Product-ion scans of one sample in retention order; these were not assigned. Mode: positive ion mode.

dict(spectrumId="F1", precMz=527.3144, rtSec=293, peakList=[(527.3181,1.00),(381.2583,0.84),(211.1260,0.41),(358.1892,0.27),(357.1854,0.23),(382.2615,0.21),(251.1480,0.11),(187.0588,0.11),(461.2181,0.11),(169.0456,0.10),(299.1623,0.10),(364.2478,0.10),(525.3018,0.09),(153.1246,0.09),(245.0262,0.09),(315.2041,0.09),(359.1682,0.09),(212.1268,0.08),(399.2482,0.08),(300.2216,0.08),(153.0536,0.07),(269.1819,0.07),(313.0914,0.07),(250.1213,0.07)])

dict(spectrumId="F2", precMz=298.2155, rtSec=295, peakList=[(298.2162,1.00),(184.0756,0.31),(159.0684,0.22),(185.0808,0.20),(172.0752,0.19),(186.0885,0.13),(168.0809,0.06),(160.0731,0.05),(173.0795,0.04),(198.0909,0.03),(210.0960,0.03),(296.1986,0.02),(146.0616,0.02),(183.0701,0.02),(199.0987,0.02),(214.0985,0.02),(120.0426,0.02),(169.0826,0.02),(211.0974,0.01),(186.2212,0.01)])

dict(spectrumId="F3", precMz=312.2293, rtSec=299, peakList=[(312.2296,1.00),(159.0654,0.61),(175.0638,0.27),(172.0748,0.26),(310.2148,0.22),(188.0697,0.19),(186.0864,0.13),(184.0795,0.12),(296.3257,0.10),(160.0700,0.10),(212.1097,0.08),(146.0601,0.08),(210.0876,0.06),(174.0594,0.06),(202.0844,0.06),(199.0914,0.05),(214.0806,0.05),(183.0659,0.04),(228.1306,0.04),(238.1205,0.04),(281.1611,0.04),(177.0737,0.03),(198.0861,0.03),(226.1180,0.03),(203.0440,0.03),(197.0845,0.03),(185.0871,0.03),(189.0750,0.03)])

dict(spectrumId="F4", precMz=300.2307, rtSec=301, peakList=[(300.2327,1.00),(298.2162,0.60),(159.0658,0.28),(184.0747,0.19),(185.0813,0.15),(172.0736,0.11),(186.0887,0.06),(168.0782,0.06),(198.0923,0.03),(173.0837,0.03)])

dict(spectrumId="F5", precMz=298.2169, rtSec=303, peakList=[(298.2170,1.00),(184.0747,0.33),(159.0668,0.28),(185.0815,0.22),(172.0746,0.15),(186.0886,0.09),(168.0809,0.04),(198.0913,0.03),(173.0814,0.03),(160.0699,0.02),(200.1039,0.01)])

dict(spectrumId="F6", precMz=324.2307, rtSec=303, peakList=[(324.2293,1.00),(198.0898,0.26),(172.0767,0.24),(159.0665,0.23),(185.0822,0.19),(199.0916,0.18),(184.0772,0.18),(160.0783,0.13),(186.2223,0.07),(197.0842,0.07),(170.0616,0.07),(210.0701,0.07),(219.0667,0.06),(180.0803,0.06),(243.0538,0.06),(194.0866,0.06),(196.0743,0.05),(214.1269,0.05),(158.0536,0.05),(225.1123,0.05),(256.1650,0.05),(308.2256,0.04),(321.1269,0.04),(235.1134,0.04),(118.1363,0.04),(200.1115,0.04),(212.1076,0.04),(168.0845,0.04)])

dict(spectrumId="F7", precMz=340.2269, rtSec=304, peakList=[(340.2242,1.00),(159.0645,0.73),(184.0728,0.66),(172.0708,0.23),(196.0691,0.21),(324.2327,0.19),(185.0803,0.19),(198.0876,0.19),(199.0964,0.18),(183.0671,0.13),(238.1257,0.13),(158.0540,0.12),(239.1246,0.11),(210.0886,0.10),(240.1014,0.10),(186.0688,0.09),(211.0969,0.09),(176.0708,0.09),(333.8616,0.08),(259.1424,0.08),(145.0557,0.08),(175.0649,0.08),(264.1431,0.08),(299.1614,0.08),(160.0837,0.07),(252.1307,0.07),(266.1606,0.07),(294.1836,0.07)])

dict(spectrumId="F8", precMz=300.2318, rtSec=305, peakList=[(300.2330,1.00),(298.2169,0.54),(159.0666,0.32),(184.0748,0.21),(172.0756,0.17),(185.0813,0.11),(186.0896,0.09),(160.0748,0.06),(173.0819,0.04),(168.0783,0.03),(198.0916,0.02)])

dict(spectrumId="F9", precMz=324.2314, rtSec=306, peakList=[(172.0721,1.00),(324.2279,0.90),(159.0660,0.37),(198.0920,0.28),(184.0699,0.28),(185.0826,0.23),(160.0725,0.14),(200.1061,0.14),(173.0794,0.11),(225.1104,0.09),(186.0848,0.08),(199.0942,0.07),(296.2036,0.07),(248.7821,0.06),(293.8059,0.06),(168.0728,0.05),(79.0528,0.05),(145.0503,0.05),(170.0537,0.04),(180.0619,0.04),(201.1019,0.04),(254.1495,0.04),(322.2480,0.04),(196.0747,0.04),(210.1044,0.04)])

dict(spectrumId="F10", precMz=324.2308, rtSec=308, peakList=[(324.2303,1.00),(172.0728,0.40),(198.0927,0.24),(184.0738,0.20),(159.0658,0.13),(185.0819,0.12),(186.0885,0.12),(160.0710,0.11),(173.0800,0.10),(183.0660,0.06),(199.0995,0.05),(200.1030,0.04),(212.1039,0.04),(238.1110,0.03),(123.1139,0.03),(210.0892,0.03),(115.9781,0.03),(281.1187,0.03),(185.7794,0.03),(197.0847,0.02),(182.0966,0.02),(245.0561,0.02),(297.2029,0.02),(239.1942,0.02),(145.0542,0.02),(202.9262,0.02),(94.0661,0.02),(196.0748,0.02)])

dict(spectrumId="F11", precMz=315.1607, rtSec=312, peakList=[(175.0611,1.00),(188.0706,0.79),(186.0527,0.33),(146.0576,0.27),(174.0544,0.22),(189.0781,0.22),(313.2057,0.19),(245.1055,0.18),(257.1353,0.18),(137.0303,0.18),(296.3268,0.17),(176.0656,0.16),(159.0649,0.15),(185.0518,0.15),(160.0730,0.14),(227.0005,0.13),(269.0976,0.13),(199.0879,0.13),(258.1482,0.13),(258.2301,0.13),(263.1083,0.11),(203.0892,0.11),(226.0890,0.11),(230.1905,0.11),(147.0645,0.10),(172.0683,0.10),(210.0887,0.10),(227.1010,0.10)])

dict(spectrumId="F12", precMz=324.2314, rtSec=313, peakList=[(324.2305,1.00),(172.0743,0.62),(198.0898,0.35),(159.0672,0.28),(184.0748,0.27),(160.0734,0.12),(186.0896,0.11),(183.0657,0.09),(185.0810,0.09),(199.0957,0.07),(212.1062,0.07),(173.0815,0.07),(211.0956,0.05),(224.1046,0.04),(210.0911,0.03),(200.1039,0.03),(254.1518,0.03),(162.0537,0.03),(174.0809,0.03),(226.1231,0.03)])

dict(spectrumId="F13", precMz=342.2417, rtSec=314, peakList=[(342.2369,1.00),(159.0672,0.28),(172.0748,0.28),(175.0623,0.20),(244.1288,0.14),(324.2327,0.14),(173.0761,0.10),(200.1053,0.10),(121.0924,0.08),(184.0758,0.08),(185.0849,0.08),(143.0725,0.07),(120.0425,0.06),(271.1514,0.06),(320.3057,0.06),(196.0836,0.06),(230.1135,0.06),(144.0425,0.06),(160.0847,0.06),(340.2167,0.06),(144.1037,0.05),(340.2990,0.05),(312.2795,0.05),(176.0614,0.05),(186.0881,0.05),(214.1184,0.05),(240.1711,0.05),(269.2758,0.05)])

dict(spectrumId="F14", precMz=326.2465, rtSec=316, peakList=[(326.2453,1.00),(324.2339,0.57),(198.0901,0.47),(172.0753,0.33),(184.0744,0.19),(159.0712,0.16),(173.0802,0.14),(200.1025,0.12),(199.0939,0.11),(185.0730,0.09),(256.1753,0.08),(161.0893,0.08),(145.0561,0.07),(160.0715,0.07),(229.1858,0.07),(186.2224,0.06),(168.0808,0.06),(188.0623,0.06),(212.1077,0.06),(221.0377,0.06),(186.0484,0.06),(226.1273,0.06),(146.0228,0.05),(174.0836,0.05),(224.1093,0.05),(222.1099,0.04),(297.0374,0.04),(183.0653,0.04)])

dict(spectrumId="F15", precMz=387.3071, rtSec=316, peakList=[(324.3260,1.00),(325.3259,0.30),(297.2644,0.12),(107.0804,0.09),(288.1880,0.09),(385.2775,0.08),(87.0432,0.06),(315.0789,0.05),(367.1970,0.05),(384.1969,0.05),(233.1205,0.05)])

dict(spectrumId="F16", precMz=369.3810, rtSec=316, peakList=[(324.3232,1.00),(325.3322,0.15),(369.3827,0.10),(161.0974,0.09),(204.0077,0.08),(183.1989,0.07),(137.0527,0.06),(353.3202,0.06),(354.3274,0.06),(207.2068,0.06)])

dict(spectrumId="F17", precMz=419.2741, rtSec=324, peakList=[(419.2739,1.00),(202.1100,0.10),(375.2054,0.10),(125.0952,0.09),(216.1566,0.09),(112.0444,0.08),(333.1644,0.08),(341.2620,0.07),(381.1680,0.07),(296.3028,0.06),(289.1485,0.06),(358.2027,0.06)])

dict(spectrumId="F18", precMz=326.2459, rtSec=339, peakList=[(326.2480,1.00),(159.0635,0.55),(184.0744,0.31),(243.0047,0.13),(290.2114,0.13),(185.0792,0.11),(271.1255,0.10),(171.0277,0.09),(227.0935,0.09),(210.0891,0.09),(311.2892,0.09),(160.0764,0.08),(198.0882,0.08),(175.0187,0.08),(106.0672,0.08),(168.0845,0.08),(222.0058,0.08),(237.2069,0.07),(135.1196,0.07),(178.1613,0.06),(217.0757,0.06),(253.1242,0.06),(272.2022,0.05),(289.1482,0.05),(165.0210,0.05),(263.1191,0.05)])

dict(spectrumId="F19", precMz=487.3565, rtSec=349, peakList=[(487.3599,1.00),(315.2271,0.10),(116.0744,0.09),(390.0428,0.09),(233.1116,0.08),(235.1306,0.07)])

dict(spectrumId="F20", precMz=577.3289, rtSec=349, peakList=[(379.1687,1.00),(407.1982,0.37),(288.1926,0.22),(261.1484,0.14),(343.2458,0.14),(408.2143,0.13),(145.1005,0.13),(182.2001,0.12),(380.1695,0.12),(234.1054,0.11),(577.3297,0.11),(209.0652,0.11),(249.1849,0.11),(104.9935,0.11),(147.1114,0.11),(117.9914,0.10),(248.1596,0.10),(168.0814,0.08),(321.1397,0.08),(575.4182,0.06)])

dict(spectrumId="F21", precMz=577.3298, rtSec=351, peakList=[(379.1699,1.00),(407.2004,0.52),(233.1150,0.23),(380.1663,0.21),(215.0988,0.21),(149.0223,0.18),(408.2047,0.15),(288.1846,0.14),(123.1140,0.13),(339.2302,0.12),(402.3494,0.12),(338.3033,0.12),(261.1482,0.11),(303.1669,0.11),(104.9894,0.09),(575.4042,0.09),(420.8283,0.08),(135.0012,0.07),(323.1760,0.06),(378.8233,0.05)])

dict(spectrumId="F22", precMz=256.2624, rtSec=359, peakList=[(256.2645,1.00),(102.0892,0.32),(70.0692,0.11),(175.0697,0.07),(210.0896,0.07),(186.1750,0.05)])

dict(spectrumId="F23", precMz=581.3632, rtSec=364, peakList=[(368.3492,1.00),(581.3567,0.81),(435.3175,0.54),(311.2940,0.28),(239.1599,0.21),(385.2044,0.21),(211.1371,0.13),(301.1818,0.13),(133.0596,0.12),(238.1590,0.11),(296.2133,0.11),(225.9447,0.11),(367.4403,0.11),(436.3309,0.11),(268.1566,0.10),(437.3035,0.09),(511.3242,0.09),(312.3054,0.09),(422.3441,0.09),(382.2368,0.09),(237.1469,0.08),(260.1485,0.08),(509.3227,0.08),(547.4719,0.08),(303.1652,0.08),(369.3494,0.08),(579.3392,0.07)])

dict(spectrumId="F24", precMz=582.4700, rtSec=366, peakList=[(368.3507,1.00),(369.3534,0.25),(311.2919,0.25),(582.4727,0.09),(123.1191,0.08),(298.2034,0.07),(102.0906,0.06),(270.1865,0.06),(370.3555,0.06),(385.2042,0.06),(151.1431,0.05),(275.1546,0.05),(313.2601,0.05),(368.9584,0.05),(539.1979,0.04),(326.0926,0.04),(541.4353,0.04)])

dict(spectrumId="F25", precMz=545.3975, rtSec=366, peakList=[(545.3947,1.00),(175.0654,0.12),(511.8307,0.11),(543.0978,0.11),(195.0940,0.09),(244.1685,0.09),(305.2008,0.09),(300.1991,0.09),(288.1978,0.08),(307.1416,0.08),(203.0622,0.08),(270.1591,0.07),(497.2837,0.07),(527.3777,0.07),(260.1597,0.07),(299.1949,0.07),(229.1612,0.07),(444.2641,0.07),(193.0339,0.06),(207.0602,0.06),(149.1358,0.06),(217.1600,0.06),(235.1690,0.05)])

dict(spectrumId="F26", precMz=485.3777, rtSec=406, peakList=[(485.3784,1.00),(482.4707,0.11),(385.2431,0.05),(159.0654,0.04),(327.1989,0.04),(342.2657,0.04),(404.3078,0.04),(119.0877,0.04)])

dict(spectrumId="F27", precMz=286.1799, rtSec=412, peakList=[(186.0533,1.00),(175.0605,0.90),(146.0540,0.32),(188.0670,0.30),(176.0686,0.20),(202.0904,0.20),(203.0988,0.17),(200.0760,0.13),(147.0608,0.12),(202.1552,0.12),(204.1358,0.11),(187.0589,0.10),(284.1731,0.10),(174.0588,0.10),(198.0883,0.10),(162.0458,0.09)])

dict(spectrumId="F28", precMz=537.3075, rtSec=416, peakList=[(537.3059,1.00),(330.2379,0.10),(357.3096,0.08),(232.0221,0.07),(497.3319,0.06),(291.1021,0.05)])

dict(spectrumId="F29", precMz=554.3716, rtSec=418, peakList=[(554.3706,1.00),(255.2364,0.21),(552.3208,0.17),(550.6224,0.16),(260.1685,0.12),(286.1741,0.12),(551.3284,0.12),(91.0545,0.11),(163.1419,0.11),(511.4395,0.11),(137.1267,0.10),(280.3051,0.10),(421.3091,0.10),(516.3226,0.10),(552.4799,0.09),(283.2691,0.09),(317.1514,0.09),(325.0556,0.08),(399.3346,0.08),(551.6143,0.08)])

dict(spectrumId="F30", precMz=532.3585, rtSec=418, peakList=[(532.3611,1.00),(329.2367,0.26),(158.9678,0.15),(186.0824,0.12),(117.0713,0.12),(93.0666,0.12),(216.0331,0.11),(367.3052,0.10),(313.1230,0.09),(529.4554,0.09),(173.1253,0.08),(330.1320,0.08),(404.2025,0.08),(432.2254,0.08),(473.3957,0.08),(215.1813,0.08),(303.1202,0.08),(403.1907,0.08),(530.4188,0.07),(530.8497,0.07),(491.3145,0.06)])

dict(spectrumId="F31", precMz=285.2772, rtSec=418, peakList=[(186.0504,1.00),(175.0582,0.36),(202.0799,0.24),(203.0883,0.19),(200.0656,0.17),(187.0683,0.16),(198.0869,0.16),(184.0655,0.12),(188.0760,0.10),(189.0680,0.09),(103.0488,0.09),(172.0869,0.09),(109.0980,0.08),(283.2155,0.08),(201.0836,0.08),(214.0794,0.07),(147.0614,0.07),(146.0529,0.06),(176.0732,0.06),(186.2258,0.06),(270.2478,0.06),(174.0452,0.05),(199.0685,0.05)])

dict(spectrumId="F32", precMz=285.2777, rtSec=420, peakList=[(186.0559,1.00),(175.0587,0.38),(146.0579,0.17),(188.0730,0.12),(176.0660,0.11),(145.0465,0.10),(106.0606,0.09),(187.0529,0.09),(201.0737,0.08),(162.0538,0.07),(202.0874,0.07),(154.0646,0.07),(160.0719,0.06),(200.0759,0.06),(254.0988,0.06),(258.1282,0.06),(174.0503,0.06),(198.0756,0.06),(148.0714,0.06),(158.0620,0.06),(203.0987,0.05),(282.2099,0.05),(270.1972,0.05)])

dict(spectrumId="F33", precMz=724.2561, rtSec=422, peakList=[(683.2346,1.00),(685.2330,0.35),(684.2391,0.26),(667.1957,0.14),(686.2365,0.10),(359.0470,0.09),(333.0310,0.06),(415.1190,0.05),(668.2067,0.05),(721.3527,0.04)])

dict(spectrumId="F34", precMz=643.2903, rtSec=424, peakList=[(643.2917,1.00),(286.1752,0.13),(283.2713,0.09),(261.1518,0.06),(112.9571,0.05),(301.3606,0.05),(319.0981,0.05),(260.1674,0.04),(272.1920,0.04),(284.2662,0.04),(288.1893,0.04),(313.3059,0.04),(482.2333,0.04),(274.1789,0.04),(420.2271,0.04),(401.3401,0.04),(641.1859,0.04),(510.1604,0.04),(253.0637,0.03),(303.1781,0.03),(640.5888,0.03),(641.5581,0.03),(640.7885,0.03),(641.3635,0.02)])

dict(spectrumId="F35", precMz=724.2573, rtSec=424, peakList=[(683.2311,1.00),(685.2261,0.36),(684.2335,0.33),(667.1999,0.13),(686.2253,0.11),(415.1064,0.07),(359.0450,0.06),(669.2065,0.05),(721.3568,0.05),(349.0587,0.05),(279.1057,0.04),(627.1690,0.04),(668.2072,0.04),(399.0846,0.04)])

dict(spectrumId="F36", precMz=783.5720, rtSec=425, peakList=[(393.2979,1.00),(413.2665,0.57),(394.2989,0.24),(414.2673,0.13),(301.1373,0.07),(415.2635,0.04)])

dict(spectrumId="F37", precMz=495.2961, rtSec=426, peakList=[(495.2954,1.00),(453.3233,0.07),(90.9762,0.07),(127.1138,0.07),(492.4566,0.06),(306.1265,0.06),(408.2655,0.05),(260.1706,0.05),(493.4400,0.05),(427.3360,0.05),(237.1384,0.05),(471.3074,0.05),(206.2085,0.04),(269.2971,0.04),(451.2879,0.04),(199.0586,0.04),(158.9610,0.04),(409.2708,0.04),(452.3224,0.04),(474.4540,0.04),(477.3743,0.04)])

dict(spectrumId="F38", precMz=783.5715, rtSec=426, peakList=[(393.2969,1.00),(413.2642,0.44),(394.3002,0.18),(414.2712,0.11),(301.1432,0.07)])

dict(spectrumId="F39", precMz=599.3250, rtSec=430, peakList=[(599.3266,1.00),(260.1650,0.14),(261.1681,0.02),(204.9934,0.01),(259.1587,0.01),(287.1800,0.01),(123.1285,0.01),(140.9614,0.01),(355.0498,0.01)])

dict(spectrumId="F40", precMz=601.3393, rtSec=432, peakList=[(601.3395,1.00),(599.3231,0.54)])

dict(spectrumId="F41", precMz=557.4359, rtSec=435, peakList=[(557.4373,1.00),(555.4854,0.11),(288.1871,0.08),(341.2986,0.06),(297.2681,0.05),(513.4176,0.05),(122.1043,0.04),(199.1388,0.04),(157.0775,0.04),(90.9819,0.04),(555.3765,0.04),(216.9250,0.04),(276.1490,0.03),(485.3722,0.03),(391.3011,0.03),(524.8475,0.03),(527.3898,0.02),(554.3740,0.02)])

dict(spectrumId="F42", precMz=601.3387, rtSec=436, peakList=[(601.3365,1.00),(599.3256,0.54),(599.4517,0.22),(506.2851,0.14),(535.3962,0.11),(492.2501,0.11),(328.1596,0.10),(505.2893,0.09),(223.1277,0.06),(260.1546,0.06),(292.1036,0.06),(439.2800,0.06),(403.3593,0.06),(217.1318,0.05),(301.2934,0.05),(175.9558,0.05),(228.1449,0.05),(269.2337,0.05),(404.3712,0.05),(467.4256,0.05),(90.9759,0.05),(488.3545,0.04),(205.0014,0.04),(360.1347,0.04),(598.5189,0.04),(362.9223,0.04),(235.0516,0.04)])

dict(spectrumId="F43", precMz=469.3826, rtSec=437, peakList=[(469.3837,1.00),(467.3937,0.11),(429.3110,0.09),(427.2957,0.07),(430.3214,0.07),(467.1638,0.07),(286.0345,0.05),(312.2888,0.05),(369.3502,0.05),(426.4031,0.05),(144.1035,0.05),(158.9687,0.05),(227.1927,0.05),(355.2642,0.05),(270.2492,0.05),(368.3468,0.05),(172.1129,0.04),(466.2137,0.04),(401.3518,0.04),(466.4195,0.04),(328.3294,0.04),(448.3308,0.04),(428.3040,0.03)])

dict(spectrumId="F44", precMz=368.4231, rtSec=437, peakList=[(368.4237,1.00),(324.3222,0.07),(186.0485,0.05),(352.3506,0.05),(239.1741,0.04),(366.3136,0.02)])

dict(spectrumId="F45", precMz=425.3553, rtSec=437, peakList=[(425.3567,1.00),(423.3155,0.10),(396.3996,0.06),(357.1650,0.06),(422.3551,0.05),(407.2862,0.05),(264.2677,0.05),(230.7713,0.04)])

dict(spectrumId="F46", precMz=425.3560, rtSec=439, peakList=[(425.3561,1.00),(423.3214,0.15),(205.1840,0.05),(408.3030,0.05),(150.1338,0.05),(391.2509,0.05),(170.1033,0.04),(411.3614,0.04),(217.1881,0.04),(393.1318,0.04),(422.3473,0.03)])

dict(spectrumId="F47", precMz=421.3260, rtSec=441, peakList=[(421.3215,1.00),(149.0319,0.45),(408.2912,0.35),(407.2917,0.34),(83.0872,0.31),(252.8507,0.31),(351.2275,0.28),(419.3164,0.24)])

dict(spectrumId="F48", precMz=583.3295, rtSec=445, peakList=[(583.3311,1.00),(497.2751,0.26),(498.2809,0.14),(441.2273,0.05),(581.4532,0.04),(379.3892,0.04),(540.3231,0.04),(222.9657,0.03),(320.0770,0.03),(442.2104,0.03),(500.3440,0.03),(541.3160,0.03),(267.1457,0.03),(464.4945,0.03),(286.1853,0.02),(298.2801,0.02),(516.2960,0.02),(445.3526,0.02),(539.3236,0.02),(515.2826,0.02),(284.2153,0.02),(542.4289,0.02),(451.2099,0.02),(581.1199,0.02),(581.3596,0.02),(499.2980,0.02)])

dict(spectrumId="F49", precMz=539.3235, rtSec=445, peakList=[(497.2760,1.00),(539.3231,0.32),(441.2252,0.25),(498.2822,0.21),(499.2813,0.12),(347.2359,0.10),(129.9825,0.09),(130.1569,0.07),(147.1186,0.07),(304.1768,0.07),(207.9506,0.07),(386.1860,0.07),(499.0473,0.07),(536.3000,0.06),(498.4352,0.06),(239.2331,0.05),(427.3116,0.05),(536.4971,0.04),(537.4417,0.04)])

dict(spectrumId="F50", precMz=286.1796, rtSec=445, peakList=[(175.0597,1.00),(186.0538,0.54),(214.0837,0.17),(268.1677,0.16),(188.0670,0.14),(147.0567,0.14),(174.0499,0.14),(176.0615,0.14),(187.0496,0.12),(189.0777,0.10),(184.0713,0.10),(192.0607,0.10),(203.0801,0.10),(117.0580,0.09),(172.0626,0.09),(201.0749,0.09),(230.1228,0.09),(156.0805,0.09),(226.0890,0.08)])

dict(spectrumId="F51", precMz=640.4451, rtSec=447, peakList=[(640.4479,1.00),(599.2975,0.16),(188.0624,0.12),(311.2887,0.11),(385.1847,0.09),(554.4760,0.09),(593.5204,0.09),(232.0997,0.08),(523.8408,0.07),(638.3387,0.07),(320.9216,0.07),(447.2516,0.07),(286.1854,0.06),(122.0974,0.06),(636.5562,0.06),(283.2705,0.05)])

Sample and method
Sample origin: Pseudomonas aeruginosa
Acquired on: microTOF LC
Sample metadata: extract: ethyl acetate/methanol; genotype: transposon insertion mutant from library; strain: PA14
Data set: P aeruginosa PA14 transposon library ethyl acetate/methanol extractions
